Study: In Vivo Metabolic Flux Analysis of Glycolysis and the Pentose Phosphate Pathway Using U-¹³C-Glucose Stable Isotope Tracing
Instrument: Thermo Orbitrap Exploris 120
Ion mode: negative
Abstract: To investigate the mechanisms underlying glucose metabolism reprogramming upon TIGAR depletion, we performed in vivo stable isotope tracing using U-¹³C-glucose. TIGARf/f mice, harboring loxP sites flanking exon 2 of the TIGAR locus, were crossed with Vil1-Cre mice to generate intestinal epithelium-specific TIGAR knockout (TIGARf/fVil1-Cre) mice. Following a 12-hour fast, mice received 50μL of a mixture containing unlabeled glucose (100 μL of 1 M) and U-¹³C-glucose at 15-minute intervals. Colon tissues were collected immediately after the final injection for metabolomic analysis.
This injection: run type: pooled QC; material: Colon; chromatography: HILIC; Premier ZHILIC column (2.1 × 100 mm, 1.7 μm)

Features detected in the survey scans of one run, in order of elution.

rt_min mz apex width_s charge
6.26 236.953 7.8e4 12 -
6.26 275.017 5.2e4 3 -
6.26 301.924 4.9e4 7 -
6.26 299.088 4.6e4 3 -
6.26 168.921 4.3e4 10 -
6.27 254.991 2.0e5 3 1
6.28 212.910 5.1e4 11 -
6.29 338.066 3.8e5 3 1
6.29 155.046 2.2e5 3 1
6.29 227.067 1.9e5 3 1
6.29 254.982 7.8e4 3 -
6.29 302.977 4.9e4 3 -
6.29 386.999 4.7e4 3 -
6.29 311.049 4.5e4 3 -
6.29 154.975 4.1e4 3 -
6.29 229.047 2.6e5 3 1
6.29 386.033 2.5e5 3 1
6.29 285.073 2.1e5 3 1
6.29 247.057 8.2e4 3 -
6.29 192.981 5.2e4 14 -
6.30 213.908 1.2e5 11 -
6.31 260.125 6.3e4 3 -
6.33 272.883 1.8e5 10 -
6.33 243.062 5.1e4 4 -
6.33 192.911 1.4e5 11 -
6.33 196.903 1.2e5 10 -
6.33 161.022 9.4e4 2 -
6.33 160.038 8.8e4 2 -
6.33 175.962 6.5e4 22 -
6.33 304.979 5.1e4 24 -
6.33 288.899 4.2e4 10 -
6.34 245.012 8.3e4 3 1
6.34 370.922 5.0e4 9 -
6.35 261.073 3.7e5 3 1
6.35 275.088 9.9e4 3 1
6.35 218.958 9.2e4 22 -
6.35 362.880 6.4e4 7 -
6.35 217.961 4.1e4 10 -
6.36 364.875 8.9e4 7 -
6.36 344.916 6.7e4 17 -
6.36 160.038 1.2e5 2 -
6.36 161.022 1.1e5 2 -
6.36 363.878 1.1e5 7 -
6.36 354.061 8.6e4 3 1
6.36 370.054 6.8e4 3 1
6.36 325.071 5.8e4 3 -
6.36 365.873 4.1e4 7 -
6.37 174.955 4.1e4 22 1
6.39 247.937 1.0e5 14 -
6.39 160.939 4.7e4 16 -
6.39 304.061 4.3e4 5 -
6.40 203.947 3.6e5 14 -
6.40 307.958 1.4e5 14 -
6.40 191.028 1.8e5 9 -
6.40 328.942 6.8e4 15 -
6.40 159.958 5.4e4 15 -
6.41 294.993 2.3e5 11 1
6.41 191.005 6.8e4 9 -
6.41 293.997 6.2e4 10 -
6.41 191.038 4.4e4 6 -
6.41 206.943 4.0e4 10 -
6.42 306.960 1.2e5 14 -
6.42 168.999 4.4e4 7 -
6.43 161.022 1.3e5 2 -
6.43 160.038 1.2e5 2 -
6.43 375.935 8.4e4 4 2
6.43 185.954 4.9e4 7 -
6.43 381.048 3.9e4 3 -
6.43 268.937 1.7e5 4 -
6.43 393.907 1.5e5 4 2
6.43 252.960 8.2e4 4 -
6.43 158.960 7.0e4 15 -
6.43 376.932 4.7e4 3 2
6.44 337.040 6.7e4 10 -
6.44 323.028 6.5e4 5 -
6.44 394.901 5.2e4 3 1
6.45 336.016 6.9e4 6 -
6.45 308.955 4.7e4 15 -
6.47 345.105 4.6e4 6 -
6.47 374.986 3.3e5 3 1
6.47 273.038 2.4e5 3 1
6.47 390.960 1.6e5 3 1
6.47 175.999 6.2e4 3 -
6.47 328.930 4.0e4 8 -
6.49 294.831 5.1e4 8 1
6.50 217.854 1.1e5 22 -
6.50 237.871 7.0e4 7 -
6.50 238.870 6.5e4 7 -
6.50 214.859 5.6e4 11 -
6.50 239.871 4.1e4 7 -
6.51 195.906 4.1e5 7 1
6.51 273.002 2.4e5 3 1
6.51 272.883 1.7e5 7 -
6.51 176.895 1.5e5 7 -
6.51 211.919 1.0e5 8 -
6.51 240.871 1.0e5 7 -
6.51 271.940 8.9e4 7 -
6.51 229.930 7.3e4 8 -
6.51 176.960 4.3e4 45 -
6.51 242.873 4.0e4 7 -
6.51 370.922 4.8e4 6 -
6.51 288.899 4.3e4 8 -
6.51 273.883 4.2e4 6 -
6.52 175.025 1.2e5 5 1
6.52 257.992 9.8e4 5 2
6.53 157.014 1.3e5 3 1
6.53 190.986 1.2e5 9 -
6.53 326.021 1.2e5 4 2
6.53 197.895 5.9e4 4 1
6.53 179.884 4.6e4 3 -
6.54 266.900 4.3e5 3 -
6.54 156.936 3.8e5 3 -
6.54 178.884 3.6e5 3 -
6.54 166.975 3.3e5 3 1
6.54 322.930 5.5e4 3 -
6.54 344.877 5.0e4 3 1
6.54 267.900 4.8e4 3 -
6.54 248.890 4.6e4 3 -
6.54 244.952 2.1e5 4 -
6.57 160.038 1.0e5 2 -
6.57 161.022 9.7e4 2 -
6.57 361.487 6.4e4 4 -
6.58 275.017 3.0e5 8 1
6.61 202.079 2.4e5 7 -
6.61 203.087 1.4e5 6 -
6.61 189.041 8.5e4 3 1
6.61 394.966 1.7e5 6 -
6.61 160.038 1.2e5 3 -
6.61 360.978 9.5e4 7 -
6.61 171.030 5.9e4 3 -
6.61 326.043 4.1e4 6 -
6.61 250.977 4.0e4 3 -
6.62 296.063 2.8e5 4 2
6.62 306.056 2.3e5 4 1
6.62 179.046 1.4e5 4 1
6.62 210.088 1.2e5 4 -
6.62 201.071 9.0e4 6 -
6.62 226.083 7.3e4 5 -
6.62 288.066 6.4e4 5 -
6.62 316.060 4.1e4 4 -
6.63 169.062 3.6e5 4 1
6.63 161.022 1.4e5 2 -
6.63 250.986 1.1e5 4 -
6.63 196.994 9.6e4 3 -
6.63 160.007 7.0e4 5 -
6.63 185.039 6.0e4 5 -
6.63 266.921 5.9e4 6 -
6.63 269.505 4.2e4 6 -
6.64 232.953 2.4e5 6 -
6.64 165.040 2.0e5 5 1
6.64 187.025 1.3e5 5 1
6.64 264.926 1.3e5 5 -
6.64 197.057 1.3e5 5 1
6.64 359.980 1.2e5 7 -
6.64 195.051 1.0e5 5 -
6.64 268.507 9.1e4 6 -
6.64 393.968 8.7e4 6 -
6.64 244.046 7.9e4 3 -
6.64 324.023 4.9e4 5 2
6.64 302.052 2.2e5 6 1
6.64 323.028 1.4e5 4 -
6.64 287.994 1.3e5 6 1
6.64 234.949 1.1e5 5 -
6.64 395.964 4.3e4 6 -
6.65 154.999 2.4e5 6 1
6.65 290.968 1.8e5 4 1
6.65 240.051 1.3e5 6 -
6.65 262.057 5.0e4 3 -
6.67 320.062 7.3e4 6 -
6.67 361.487 4.6e4 5 -
6.69 298.024 5.2e4 10 -
6.75 364.875 5.2e4 21 -
6.76 230.151 2.3e5 7 1
6.76 362.880 4.3e4 23 -
6.80 363.878 7.2e4 25 -
6.80 212.910 5.7e4 36 -
6.80 168.921 4.1e4 38 -
6.81 213.908 1.2e5 39 -
6.83 176.960 5.6e4 126 -
6.83 194.915 4.0e4 27 -
6.89 229.876 7.7e4 3 -
6.89 228.878 7.0e4 3 -
6.89 179.883 5.7e4 3 -
6.92 380.015 1.0e5 8 -
6.95 291.040 5.4e4 10 -
6.96 290.043 1.9e5 12 -
6.97 255.108 5.7e4 10 -
6.97 156.078 5.3e4 12 -
6.98 159.114 4.2e4 14 -
6.99 289.045 1.5e5 12 -
7.09 268.944 1.6e5 9 2
7.09 251.470 5.9e4 8 2
7.09 268.445 4.8e4 9 -
7.13 377.985 4.4e4 39 -
7.16 241.870 5.6e4 14 -
7.16 162.893 2.1e5 17 -
7.16 160.893 1.5e5 16 -
7.16 159.894 1.4e5 17 -
7.16 156.895 1.4e5 15 -
7.16 158.893 7.9e4 16 -
7.16 336.795 6.2e4 11 -
7.16 262.819 5.0e4 11 -
7.16 350.944 4.2e4 20 -
7.17 236.870 3.9e5 14 -
7.17 340.796 1.6e5 11 1
7.17 338.795 1.3e5 10 -
7.17 337.796 1.1e5 11 -
7.18 239.871 3.9e5 14 -
7.18 242.873 3.8e5 14 -
7.18 334.798 9.6e4 10 -
7.18 339.796 8.1e4 10 -
7.19 161.894 8.3e4 17 -
7.20 164.895 8.0e4 17 -
7.20 174.955 5.8e4 169 -
7.24 320.978 4.1e4 7 -
7.27 236.977 1.4e5 135 -
7.29 273.883 6.7e4 65 -
7.29 196.903 2.8e5 103 -
7.33 177.895 5.3e4 80 -
7.34 266.151 6.8e4 169 -
7.35 176.895 3.0e5 101 -
7.35 166.984 9.8e4 103 -
7.35 287.110 5.9e4 17 1
7.35 237.091 4.8e4 18 -
7.35 323.056 4.3e4 17 -
7.36 261.039 2.1e5 18 -
7.37 322.058 3.6e5 17 -
7.37 272.883 3.0e5 75 -
7.37 321.060 1.6e5 18 -
7.37 298.013 5.7e4 16 -
7.38 263.034 8.4e4 18 -
7.38 227.101 5.7e4 15 -
7.38 237.992 4.8e4 17 -
7.39 262.037 1.9e5 18 -
7.41 192.911 2.9e5 106 -
7.42 177.903 5.2e4 99 -
7.44 236.953 1.7e5 92 -
7.47 196.910 8.1e4 95 -
7.50 192.981 9.1e4 151 -
7.51 194.916 4.6e4 44 -
7.57 177.958 4.6e4 141 -
7.64 369.925 1.8e5 122 -
7.64 371.920 7.3e4 118 -
7.65 240.968 4.5e4 130 -
7.66 238.969 1.5e5 152 -
7.68 370.923 2.1e5 119 -
7.68 175.962 1.1e5 158 -
7.68 346.879 3.9e4 87 -
7.69 174.968 4.2e4 127 -
7.70 218.942 5.8e4 109 -
7.74 211.929 1.3e5 140 -
7.74 217.960 7.8e4 166 -
7.75 368.927 4.5e4 121 -
7.77 193.963 3.9e4 163 -
7.81 237.973 5.5e4 134 -
7.83 190.986 2.2e5 162 -
7.85 235.968 5.7e4 6 -
7.93 317.406 6.5e4 32 -
7.98 316.907 6.0e4 29 -
7.99 335.975 4.0e4 72 -
8.05 218.958 1.6e5 139 -
8.05 235.968 5.6e4 17 -
8.08 213.926 5.0e4 112 -
8.33 212.927 3.9e4 117 -
8.39 304.979 1.5e5 154 -
8.41 236.992 8.7e4 112 -
8.49 210.931 6.6e4 130 -
8.51 388.879 4.8e4 121 -
8.55 387.881 4.8e4 122 -
8.67 271.940 4.0e5 125 -
8.72 229.930 3.5e5 126 -
8.75 295.977 4.7e4 85 -
8.80 290.894 1.3e5 120 -
8.86 288.899 2.6e5 122 -
8.86 314.931 4.5e4 153 -
8.91 312.935 7.5e4 110 -
8.92 233.867 1.4e5 76 -
8.92 167.929 4.4e4 117 -
8.95 294.831 2.0e5 106 1
9.01 210.921 1.8e5 56 -
9.01 333.793 6.4e4 66 -
9.01 253.217 4.9e4 123 -
9.05 332.795 5.6e4 60 -
9.09 212.917 8.1e4 53 -
9.11 214.859 1.5e5 122 -
9.12 194.082 6.0e4 90 -
9.14 218.852 8.5e4 120 -
9.14 169.909 5.1e4 63 -
9.17 166.932 7.6e4 51 -
9.18 217.854 3.1e5 122 -
9.20 270.943 6.2e4 60 -
9.21 188.880 7.1e4 60 -
9.22 297.243 5.1e4 58 -
9.23 254.810 8.1e4 62 -
9.23 316.779 4.2e4 38 -
9.27 210.821 4.2e4 42 -
9.27 193.087 3.9e4 90 -
9.28 282.252 1.1e5 65 -
9.28 232.869 8.7e4 69 -
9.29 311.169 9.3e4 156 -
9.29 311.845 4.3e4 44 -
9.30 159.939 1.0e5 54 1
9.33 151.040 6.7e4 61 -
9.34 396.218 1.4e5 69 1
9.34 199.170 5.3e4 54 -
9.35 284.268 1.0e5 142 -
9.35 249.150 5.5e4 56 -
9.35 186.114 4.5e4 51 -
9.36 163.840 5.3e4 40 -
9.37 316.890 7.4e4 169 -
9.37 186.877 5.5e4 46 -
9.37 236.105 5.0e4 63 -
9.37 310.847 4.9e4 45 -
9.40 232.925 4.3e4 39 -
9.40 309.748 4.3e4 40 -
9.41 289.897 1.9e5 72 -
9.41 239.067 1.0e5 80 -
9.41 269.249 6.2e4 55 -
9.41 385.975 5.8e4 125 -
9.41 325.184 1.2e5 156 -
9.43 157.123 2.2e5 47 -
9.43 238.836 8.3e4 59 -
9.43 178.984 4.0e4 56 -
9.43 340.203 4.0e4 72 -
9.44 199.851 1.0e5 112 -
9.44 156.944 5.1e4 73 -
9.45 242.176 1.2e5 49 -
9.46 337.311 2.0e5 55 -
9.46 160.935 1.5e5 38 -
9.46 204.124 1.1e5 41 -
9.46 238.913 7.5e4 42 -
9.46 309.280 6.0e4 55 -
9.46 382.014 4.2e4 67 -
9.46 208.119 9.9e4 88 -
9.46 165.837 5.0e4 37 -
9.47 196.994 1.1e5 64 -
9.47 208.825 7.2e4 44 -
9.47 221.155 4.3e4 49 1
9.48 172.958 2.3e5 87 -
9.48 209.823 9.4e4 47 -
9.48 250.145 5.0e4 78 1
9.49 187.875 8.4e4 54 -
9.49 338.315 5.0e4 50 -
